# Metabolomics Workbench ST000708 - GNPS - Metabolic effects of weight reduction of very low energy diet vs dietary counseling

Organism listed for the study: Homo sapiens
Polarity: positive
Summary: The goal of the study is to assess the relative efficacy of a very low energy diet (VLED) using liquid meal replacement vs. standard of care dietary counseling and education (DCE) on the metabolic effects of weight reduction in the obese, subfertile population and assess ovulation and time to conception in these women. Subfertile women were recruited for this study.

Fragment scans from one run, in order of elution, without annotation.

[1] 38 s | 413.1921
strong (>30%): 119.0871 133.0651 279.1217 353.0173 413.1912
medium (5-30%): 129.0537 135.0881 232.9214
weak (<5%): 129.0649 353.0297

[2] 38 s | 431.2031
strong (>30%): 133.0645 297.1313
medium (5-30%): 119.0858 120.0878 149.1334 279.1160 395.2952 396.1849 414.1987 415.2099

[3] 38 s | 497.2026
strong (>30%): 437.1945 497.1982
medium (5-30%): 155.0202 229.0563 363.1259 439.1948

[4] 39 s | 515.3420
strong (>30%): 100.1126 101.1145 119.0865 416.2159
medium (5-30%): 83.0877 120.0884 135.0785 136.0853 282.1429 415.2096

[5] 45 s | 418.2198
strong (>30%): 119.0862 120.0889 418.2204
medium (5-30%): 121.0923 135.0816 136.0842
weak (<5%): 91.0521 137.0845 267.1220 401.1768

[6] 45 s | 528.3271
strong (>30%): 429.2299 511.4022 528.3306
medium (5-30%): 100.1134 260.0079 394.0787 415.2102 468.1300 475.3821 493.3832

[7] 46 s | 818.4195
strong (>30%): 387.1914 415.2106 818.4255
medium (5-30%): 119.0841 331.1313 404.2197 432.2400

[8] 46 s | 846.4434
strong (>30%): 415.2111
medium (5-30%): 119.0857 281.1378 432.2371 846.4381

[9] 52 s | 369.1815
strong (>30%): 313.1193 369.1840
medium (5-30%): 83.0522 133.0666 173.0980 175.0153 257.0517
weak (<5%): 227.0462

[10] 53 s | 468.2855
strong (>30%): 184.0732 451.1623
medium (5-30%): 100.1139 125.0018 331.1290 377.0917 395.1061 408.1519 433.1535 450.3124

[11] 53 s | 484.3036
strong (>30%): 484.3048
medium (5-30%): 88.1132 100.1123 403.3566 413.3466 431.3498 449.3604 467.3678
weak (<5%): 251.1262 413.3260

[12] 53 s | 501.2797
strong (>30%): 119.0842 381.1382 415.2051 415.2193
medium (5-30%): 59.0630 135.0821 381.1557 465.3419 466.3563 484.3613

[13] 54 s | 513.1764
strong (>30%): 453.1569 513.1788
medium (5-30%): 189.0220 245.0331 319.0867 379.1088
weak (<5%): 229.0545 275.0569 289.0650 453.1846

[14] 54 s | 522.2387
strong (>30%): 393.0858 449.1479
medium (5-30%): 260.9939 337.0227 505.2126 522.2391

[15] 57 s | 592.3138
strong (>30%): 592.3161
medium (5-30%): 88.1129 437.1955 512.4115
weak (<5%): 424.1726 491.3008 532.2782 532.3495 547.2784

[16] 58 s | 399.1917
strong (>30%): 343.1305 399.1918
medium (5-30%): 119.0869 227.0464 235.1482 256.9614 283.1054 287.0683 338.9641
weak (<5%): 175.0166

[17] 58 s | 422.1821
strong (>30%): 349.0968 405.1582 422.1876
medium (5-30%): 175.0138 293.0341
weak (<5%): 231.0816

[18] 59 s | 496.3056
strong (>30%): 496.3055
medium (5-30%): 100.1141 184.0756 186.0770 263.1305 397.1930
weak (<5%): 83.0872 119.0848 461.3636 479.3742

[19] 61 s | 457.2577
strong (>30%): 161.1319 337.2060 440.2604 457.2583
medium (5-30%): 59.0636 133.0993 180.9776 397.2293 422.3363 423.2351

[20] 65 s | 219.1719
strong (>30%): 98.9759 219.1728
medium (5-30%): 149.0927 158.9976 159.0315 189.1269
weak (<5%): 54.9876

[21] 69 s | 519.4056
strong (>30%): 184.0726 501.3201 519.3999
medium (5-30%): 104.1087 185.0754 416.2133 483.3793 501.3678 501.3999 502.2166

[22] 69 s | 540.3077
strong (>30%): 481.2381 540.3123
medium (5-30%): 419.9549 437.1992 469.3485 479.1856 480.2045 482.3272 487.3722 487.3874

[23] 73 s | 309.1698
strong (>30%): 133.0642 231.1004 249.1164
medium (5-30%): 159.1174 172.0775 225.1142 292.1449
weak (<5%): 105.0732 144.0887 151.0805

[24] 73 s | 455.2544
strong (>30%): 59.0630 401.3314 455.2529
medium (5-30%): 119.0822 377.3445 394.1521 419.3329

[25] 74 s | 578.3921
strong (>30%): 520.3394
medium (5-30%): 184.0731 502.3283 578.3927

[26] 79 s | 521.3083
strong (>30%): 184.0733 503.3324
medium (5-30%): 104.1076 105.1109 124.9997 185.0764
weak (<5%): 86.0975 338.2766 519.6852

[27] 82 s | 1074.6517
strong (>30%): 518.3169 534.2925 542.3176 566.3227 1016.6363 1016.6946
medium (5-30%): 542.3390 543.3313 1011.5955 1014.6324

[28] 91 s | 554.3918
strong (>30%): 496.3399
medium (5-30%): 184.0719 478.3310 554.3941

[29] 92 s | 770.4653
strong (>30%): 770.4673
medium (5-30%): 184.0733 478.3233 496.3392
weak (<5%): 104.1070 104.1196 258.1034 549.2610 629.2596

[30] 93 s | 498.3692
strong (>30%): 184.0733 185.0761 186.0776 480.3349
medium (5-30%): 86.0982 104.1078 105.1109 124.9997 315.2837 496.7626
